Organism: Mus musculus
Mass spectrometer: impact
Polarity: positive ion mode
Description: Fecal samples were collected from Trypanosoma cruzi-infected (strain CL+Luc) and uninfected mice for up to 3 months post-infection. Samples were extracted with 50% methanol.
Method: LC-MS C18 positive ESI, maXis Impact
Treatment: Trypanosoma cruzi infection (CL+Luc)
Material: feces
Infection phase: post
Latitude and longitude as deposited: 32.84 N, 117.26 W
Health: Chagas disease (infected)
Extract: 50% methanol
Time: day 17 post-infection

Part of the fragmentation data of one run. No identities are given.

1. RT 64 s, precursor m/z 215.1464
70.072	36
72.088	53
84.084	4
84.966	17
86.103	9
102.975	3
110.077	8
116.076	100
117.079	4
130.090	6
156.980	6
161.019	4

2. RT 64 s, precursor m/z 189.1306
69.070	5
84.087	13
86.102	100
132.106	24
143.121	6

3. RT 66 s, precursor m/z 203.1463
82.071	6
84.087	17
86.102	100
88.046	8
103.061	10
110.077	5
120.086	12
130.091	5
132.107	29
133.109	6
146.063	7
156.980	13
174.987	26
184.974	14

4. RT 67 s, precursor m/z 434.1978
72.087	7
127.092	17
159.063	7
169.102	48
183.115	7
201.073	38
235.061	7
240.173	7
257.201	12
272.148	8
289.172	8
306.133	10
323.161	19
374.171	8
392.180	19
416.180	9
417.181	6
434.191	100

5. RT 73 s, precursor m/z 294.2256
84.049	9
84.088	17
86.103	14
103.061	16
107.055	35
120.086	98
121.069	13
121.087	9
130.056	9
130.092	18
136.081	10
149.065	17
204.004	15
206.121	100
207.124	10
222.011	26
240.021	12
277.197	13

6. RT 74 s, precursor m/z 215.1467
70.072	34
72.087	37
84.085	5
84.965	17
86.101	5
102.976	5
116.076	100
117.081	4
125.077	4
156.980	3
158.933	5
158.998	4
168.977	3
174.982	4

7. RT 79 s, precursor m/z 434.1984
127.091	35
129.144	10
159.064	19
169.102	100
170.104	11
183.116	11
201.074	71
235.061	13
240.174	15
257.201	17
272.147	21
289.173	18
306.134	20
323.160	35
374.170	18
392.181	37
416.181	19
417.166	11

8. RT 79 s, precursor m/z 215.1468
70.072	44
72.088	32
84.087	8
84.964	14
102.978	4
110.079	5
116.076	100
117.078	4
125.074	4
174.987	9

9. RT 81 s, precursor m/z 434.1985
112.044	11
127.092	42
159.065	18
169.102	100
170.105	13
183.117	14
201.074	77
235.061	13
240.174	14
257.201	17
272.147	20
289.173	19
304.119	12
306.133	20
323.160	38
374.173	12
392.181	41
416.183	25

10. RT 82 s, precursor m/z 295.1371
72.088	5
84.051	6
84.084	6
86.104	5
103.058	8
107.053	6
120.086	100
121.070	8
121.090	6
130.072	4
132.086	10
149.064	7
156.084	10
206.122	33
207.126	8
223.013	5
234.115	11
262.112	8

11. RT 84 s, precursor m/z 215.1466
70.071	35
71.077	4
72.087	25
84.050	5
84.089	6
84.965	21
91.061	4
102.976	4
110.076	6
116.076	100
117.076	5
130.070	4
138.972	4
174.989	10

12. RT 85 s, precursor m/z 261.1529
83.068	13
84.050	100
84.086	22
86.103	87
87.106	9
102.059	22
110.077	15
120.087	8
129.108	7
130.087	14
132.106	28
143.122	22
147.118	10
197.134	33
234.957	21
242.151	7
244.938	9
254.961	5

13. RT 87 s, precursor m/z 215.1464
70.071	40
72.087	37
84.087	9
84.965	23
102.979	5
110.073	4
116.076	100
122.077	4
130.092	5
152.955	4
158.930	4
174.992	10
203.942	4

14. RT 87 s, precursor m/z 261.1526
84.051	81
84.086	19
84.966	6
86.102	100
102.058	9
110.078	13
120.084	6
129.104	6
130.073	6
130.090	10
131.060	7
132.108	20
143.122	27
178.137	7
197.132	27
226.930	6
234.955	17
244.938	10

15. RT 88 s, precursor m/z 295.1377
84.088	11
87.037	11
103.060	10
120.086	100
121.088	6
129.106	12
130.071	9
130.091	9
131.062	6
132.084	13
144.086	6
147.119	7
149.064	16
156.083	9
206.121	25
229.004	6
234.117	23
262.113	13

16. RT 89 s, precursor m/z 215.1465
70.072	26
72.088	42
84.088	5
84.964	23
102.975	5
110.073	7
110.981	4
116.075	100
117.077	5
129.109	6
130.089	7
144.001	5
174.991	12
176.979	4
194.954	6

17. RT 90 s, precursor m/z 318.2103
72.087	39
84.051	10
84.087	8
86.103	100
102.059	12
129.071	6
129.106	6
130.055	9
130.089	8
143.122	45
148.065	12
159.096	8
170.068	7
171.122	5
171.155	28
173.133	11
185.169	16
219.140	5

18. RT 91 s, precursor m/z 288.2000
72.086	64
86.102	100
110.078	23
120.069	9
129.108	14
130.091	15
143.123	88
146.063	11
147.068	23
159.086	11
171.153	37
173.134	16
175.113	12
184.980	14
189.080	24
189.130	17
215.140	10
263.909	22

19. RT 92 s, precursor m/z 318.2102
72.087	32
84.051	13
84.087	5
86.103	100
102.061	6
130.055	14
130.091	9
143.123	41
147.118	6
148.065	16
155.120	6
159.098	8
171.153	29
173.132	7
185.168	19
201.125	11
205.086	7
219.141	8

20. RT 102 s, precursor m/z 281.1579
70.073	10
72.087	14
84.052	4
84.087	6
91.060	18
116.076	25
119.054	29
120.087	17
130.093	9
136.080	100
137.082	11
146.066	5
147.049	5
147.116	8
150.082	9
165.059	7
182.087	7
235.187	4

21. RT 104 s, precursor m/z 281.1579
70.072	8
72.087	15
84.087	8
91.061	19
116.076	18
118.069	6
119.054	22
120.086	9
123.049	4
130.091	6
136.080	100
137.085	8
150.081	6
165.059	7
166.075	7
182.084	5
244.172	4
281.155	4

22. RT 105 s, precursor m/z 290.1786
72.088	9
74.066	12
84.052	6
84.088	10
86.067	12
86.103	100
87.106	5
96.050	8
113.077	14
120.070	7
129.108	6
130.091	8
131.088	11
132.072	6
132.106	5
143.122	45
159.081	8
185.171	9

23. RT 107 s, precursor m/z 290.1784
72.087	11
74.068	12
84.087	8
86.066	20
86.102	100
87.105	5
96.051	9
98.068	5
113.077	20
129.108	8
130.093	8
131.088	13
132.072	9
132.108	14
143.123	28
147.051	6
187.149	6
233.154	6

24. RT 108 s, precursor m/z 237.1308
70.071	4
83.067	4
84.087	12
103.061	10
107.056	6
110.077	6
120.086	100
129.108	7
130.088	4
149.017	5
169.938	7
174.987	5
183.155	5
198.934	6
203.941	5
204.947	5
216.948	8
234.957	41

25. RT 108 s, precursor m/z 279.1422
70.072	10
72.087	9
84.087	5
91.060	18
116.076	19
119.055	17
120.086	5
123.051	4
130.090	5
136.081	100
137.085	9
147.119	3
165.060	6

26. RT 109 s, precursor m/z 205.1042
91.060	7
115.059	15
117.064	14
118.070	86
130.069	13
132.085	25
142.070	20
143.078	41
144.050	7
144.085	50
146.065	100
147.070	7
155.065	6
159.097	17
170.065	20
174.989	15
184.973	6
188.076	18

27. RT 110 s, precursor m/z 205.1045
91.060	7
115.059	19
117.062	15
118.070	97
119.073	5
130.070	18
132.086	29
142.070	25
143.078	46
144.085	48
146.065	100
147.069	7
155.066	6
159.097	17
160.081	4
170.065	18
174.991	3
188.075	18

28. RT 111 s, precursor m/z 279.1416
70.072	8
72.088	5
84.087	4
91.060	18
116.075	22
117.080	3
118.070	4
119.054	21
130.093	3
136.081	100
137.084	6
165.060	6

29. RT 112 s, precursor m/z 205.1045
91.060	7
115.059	20
116.062	3
117.064	13
118.070	97
119.073	5
130.070	18
132.085	31
142.070	22
143.078	53
144.085	50
146.065	100
147.068	7
155.065	4
159.097	17
170.065	18
188.075	16

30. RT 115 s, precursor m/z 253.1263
84.084	6
84.964	5
86.101	8
120.086	77
130.092	8
143.043	7
159.098	5
161.053	7
163.030	7
166.092	8
174.991	6
177.046	6
179.062	5
181.042	10
198.935	18
216.946	17
234.956	100
236.953	7

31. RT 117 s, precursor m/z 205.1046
91.060	7
115.059	18
117.064	13
118.070	93
119.073	5
130.070	16
132.086	30
142.070	22
143.078	48
144.086	48
145.088	3
146.065	100
147.068	7
155.066	5
159.097	16
160.080	3
170.064	19
188.075	15

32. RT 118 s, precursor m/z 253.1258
84.086	9
84.965	7
86.102	5
110.077	5
120.086	55
127.010	6
129.110	4
136.081	7
145.022	10
159.039	7
166.090	10
181.044	11
198.933	10
207.118	5
216.945	18
234.955	100
235.953	9
236.951	6

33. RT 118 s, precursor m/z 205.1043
91.060	6
115.059	18
117.064	13
118.070	96
119.074	6
130.070	17
132.085	31
142.070	24
143.078	49
144.085	47
145.089	3
146.065	100
147.068	6
155.065	6
159.096	18
170.064	18
188.075	16

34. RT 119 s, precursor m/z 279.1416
70.070	5
91.060	15
100.081	4
116.075	23
118.089	3
119.055	18
136.081	100
137.083	6

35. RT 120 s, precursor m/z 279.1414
70.072	9
84.087	3
91.060	18
100.081	10
107.054	3
116.075	28
118.091	6
119.054	24
120.085	5
136.081	100
137.085	7
186.939	3

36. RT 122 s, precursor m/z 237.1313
70.070	7
72.087	5
84.088	18
86.103	8
107.055	5
110.075	5
120.086	100
129.105	6
130.094	12
131.055	6
147.116	9
156.083	7
166.092	12
167.924	7
174.987	6
185.934	6
198.934	7
234.956	45

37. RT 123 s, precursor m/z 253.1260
84.088	6
84.965	10
86.102	8
110.075	8
120.087	32
136.076	7
145.020	12
147.118	5
151.034	6
159.037	6
163.036	8
166.092	9
177.045	6
181.043	7
198.937	17
216.942	9
234.955	100
235.952	10

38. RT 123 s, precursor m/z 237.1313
70.069	4
84.088	15
84.966	5
93.075	4
107.054	5
116.993	4
120.086	100
121.088	6
129.107	5
130.092	5
132.087	6
147.119	3
149.066	3
166.091	15
169.935	5
198.925	3
216.947	5
234.955	53

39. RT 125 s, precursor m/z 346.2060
70.072	11
72.087	29
84.050	9
84.086	6
86.102	100
87.104	10
102.061	7
116.076	8
126.059	13
129.106	8
143.123	9
181.100	6
185.169	59
186.118	6
187.147	6
215.142	9
233.116	10
247.133	14

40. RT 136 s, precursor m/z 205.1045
91.060	7
115.059	18
117.065	12
118.070	94
119.074	6
130.070	18
132.086	31
142.070	22
143.078	47
144.085	45
145.089	4
146.065	100
147.068	5
155.065	5
159.097	16
160.081	3
170.065	18
188.075	16

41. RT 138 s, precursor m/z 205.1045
91.060	7
115.059	17
117.064	14
118.070	99
119.073	6
130.070	18
132.086	30
142.070	22
143.078	49
144.085	45
145.089	3
146.065	100
147.068	6
155.065	4
159.097	17
160.081	4
170.065	19
188.075	16

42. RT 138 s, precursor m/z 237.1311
84.086	7
103.059	7
107.055	5
120.086	100
121.090	5
130.091	6
131.056	3
132.086	3
166.092	11
234.955	21

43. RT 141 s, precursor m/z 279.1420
70.071	7
91.060	16
100.081	13
116.076	27
118.072	3
118.091	11
119.054	21
120.086	18
123.085	4
129.107	3
130.090	4
136.080	100
137.084	6
147.048	3

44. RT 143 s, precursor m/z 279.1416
70.071	8
84.086	3
91.060	20
100.081	7
110.077	4
116.076	24
118.091	6
119.054	23
120.086	24
123.084	7
136.081	100
137.084	7

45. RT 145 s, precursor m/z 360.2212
72.087	28
84.050	11
84.087	16
86.102	100
129.107	15
130.052	8
130.091	10
133.067	9
147.120	8
148.066	14
183.081	11
185.169	61
199.185	9
201.094	7
204.138	20
247.134	10
261.148	13
304.093	23

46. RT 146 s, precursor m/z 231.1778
69.078	7
70.072	41
72.087	93
84.086	23
86.102	100
87.106	10
110.075	14
116.076	100
117.078	10
120.086	24
129.107	10
130.093	8
132.087	5
132.106	5
136.083	6
143.074	5
158.095	6
175.121	9

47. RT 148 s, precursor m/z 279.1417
70.072	7
91.060	18
116.076	27
119.054	21
120.086	8
136.081	100
137.083	6

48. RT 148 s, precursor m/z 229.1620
69.078	9
70.072	25
72.087	12
84.087	10
86.102	90
87.105	4
93.048	3
110.077	18
116.076	100
117.079	8
120.086	5
130.068	4
130.094	4
156.081	4

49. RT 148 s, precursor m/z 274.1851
70.072	13
72.088	18
84.050	7
84.087	18
86.102	14
110.075	13
115.091	12
116.076	30
129.107	100
130.092	6
132.108	9
147.118	11
153.070	9
156.082	13
203.149	11
216.943	10
234.956	25
252.964	8

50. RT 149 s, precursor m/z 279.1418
70.071	7
91.060	17
116.076	26
119.054	20
120.085	5
136.081	100
137.084	6

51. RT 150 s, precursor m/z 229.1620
70.072	26
84.087	4
86.102	68
110.078	8
116.076	100
117.079	4
120.087	4
175.123	5

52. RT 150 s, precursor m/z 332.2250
72.087	17
84.086	16
86.102	100
110.076	13
127.092	15
129.108	14
130.092	12
136.082	13
141.108	31
152.075	11
154.104	11
155.086	24
159.096	32
170.065	11
185.170	79
186.130	19
201.091	13
215.144	12

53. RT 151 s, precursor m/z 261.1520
84.050	100
84.086	19
86.102	92
102.060	11
110.077	10
120.085	34
129.107	13
130.055	28
130.092	11
132.086	9
132.107	36
142.055	17
143.123	18
144.085	10
159.097	10
170.123	11
198.117	34
244.120	9

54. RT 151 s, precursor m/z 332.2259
72.088	21
84.086	7
86.102	100
87.105	8
110.075	7
120.073	8
120.084	7
127.091	7
129.108	11
130.094	7
141.106	7
144.086	7
147.117	8
152.076	7
155.088	11
159.097	24
185.169	53
186.129	15

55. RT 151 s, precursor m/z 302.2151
70.071	9
72.087	36
84.050	6
84.086	16
86.103	100
100.081	14
110.076	12
114.097	6
120.087	10
126.097	12
129.107	28
130.092	14
136.068	14
147.117	12
159.118	42
185.168	36
187.113	15
203.143	12

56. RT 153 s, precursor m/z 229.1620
69.077	8
70.072	30
84.087	3
86.102	69
110.076	6
116.076	100
117.078	3

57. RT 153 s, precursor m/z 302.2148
70.072	11
72.087	35
84.087	28
86.102	100
100.081	17
102.097	9
110.074	11
114.097	9
120.085	14
126.096	11
129.107	17
130.090	12
136.067	14
147.117	9
159.117	37
185.169	30
187.112	13
203.142	12

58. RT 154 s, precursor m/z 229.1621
69.076	7
70.072	29
86.102	66
110.077	3
116.076	100
117.079	3

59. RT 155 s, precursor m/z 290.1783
72.087	28
74.067	39
84.050	12
84.087	28
86.103	64
102.061	10
110.076	20
120.086	13
129.107	25
130.091	18
131.088	24
132.106	60
143.123	100
147.117	15
152.060	11
156.086	9
159.083	15
189.127	21

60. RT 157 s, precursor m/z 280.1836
70.071	23
72.087	13
84.050	18
84.086	58
86.102	45
91.061	17
110.077	41
116.075	24
119.055	23
120.085	19
129.107	62
130.092	41
136.081	100
137.086	15
143.124	11
147.117	38
156.083	24
187.149	28

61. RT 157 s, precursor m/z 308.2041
72.088	12
84.051	9
84.087	19
86.102	17
100.082	9
110.077	20
120.086	26
129.108	37
130.092	19
137.112	66
147.117	9
156.081	7
220.183	10
221.169	26
262.196	13
264.211	48
266.190	24
308.200	100

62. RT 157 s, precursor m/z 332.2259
72.087	19
84.050	13
84.086	6
86.102	100
102.060	20
110.076	7
129.107	8
130.092	20
132.107	13
155.086	11
159.096	7
173.097	19
185.169	29
197.133	8
199.185	12
201.126	5
233.154	6
243.137	8

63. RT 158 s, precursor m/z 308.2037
72.088	10
84.050	6
84.087	23
86.103	19
100.082	7
110.076	19
120.086	12
129.108	28
130.091	17
137.112	52
147.117	13
150.064	7
220.184	7
221.169	24
262.196	9
264.211	40
266.189	26
308.200	100

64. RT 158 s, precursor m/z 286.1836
70.072	39
72.087	45
84.087	29
86.102	54
110.077	32
120.087	17
127.092	10
129.107	32
130.091	33
136.080	10
143.123	100
147.117	23
155.085	9
156.084	13
173.097	12
175.122	9
229.158	10
244.170	18

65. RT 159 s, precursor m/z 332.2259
72.088	17
74.066	10
84.050	16
84.087	9
86.102	100
102.060	38
110.076	9
112.081	11
129.107	10
130.091	63
132.106	28
155.085	17
157.102	10
173.097	30
175.112	13
185.169	25
197.132	11
233.153	11

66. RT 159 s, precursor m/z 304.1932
72.086	10
74.066	17
84.087	19
86.102	59
100.081	100
101.078	9
110.076	24
113.076	12
125.064	11
129.108	12
130.091	12
132.107	27
137.112	12
145.102	46
146.087	25
185.170	10
233.154	9
245.132	9

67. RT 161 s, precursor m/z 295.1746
70.072	10
84.051	12
84.087	56
86.103	100
91.060	11
107.054	11
110.076	18
119.054	13
120.086	56
129.107	44
130.091	54
136.079	56
137.065	13
147.117	28
165.058	10
166.090	10
201.127	13
206.122	11

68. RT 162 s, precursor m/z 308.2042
84.086	6
86.102	6
110.077	4
129.107	5
130.092	4
137.112	77
138.115	5
205.174	4
220.185	8
221.170	29
222.172	4
222.201	5
262.195	10
264.211	44
265.214	7
266.191	25
290.190	3
308.200	100

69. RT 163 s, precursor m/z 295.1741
70.072	8
72.087	8
84.050	8
84.087	34
86.102	81
107.054	11
110.077	12
120.086	81
129.107	23
130.092	20
132.084	9
136.068	100
147.118	20
165.059	12
166.091	25
182.087	8
201.127	8
206.121	20

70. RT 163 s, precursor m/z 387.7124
70.072	26
84.050	19
84.087	22
86.103	35
102.060	17
110.077	29
129.108	26
130.092	22
132.106	18
143.050	18
147.118	42
159.083	17
201.129	30
202.087	18
215.143	18
239.107	24
244.169	100
331.201	31

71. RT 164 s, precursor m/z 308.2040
70.072	6
84.086	9
86.102	7
110.076	16
120.086	5
129.107	9
130.090	7
137.112	88
138.114	6
147.116	5
220.184	9
221.168	35
222.201	7
262.196	13
264.210	55
265.213	9
266.189	24
308.200	100

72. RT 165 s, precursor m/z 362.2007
74.066	14
84.050	15
86.102	100
102.061	22
110.076	17
132.107	32
140.076	57
141.072	12
158.087	16
159.081	13
168.070	19
185.097	17
197.132	26
199.184	22
200.132	29
203.107	87
231.102	15
243.137	18

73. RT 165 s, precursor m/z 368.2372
86.102	4
93.051	4
110.077	100
111.079	5
116.076	4
120.085	5
129.107	4
136.080	7
138.070	7
159.117	13
164.123	34
178.138	17
192.120	4
209.144	46
210.147	5
223.159	13
237.137	15
251.155	5

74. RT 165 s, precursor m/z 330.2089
70.072	24
72.088	9
84.087	17
86.102	61
102.060	10
110.076	44
116.076	14
120.086	9
129.107	14
130.092	13
132.106	11
136.081	9
152.076	10
156.081	13
159.080	10
217.122	100
282.186	37
328.190	20
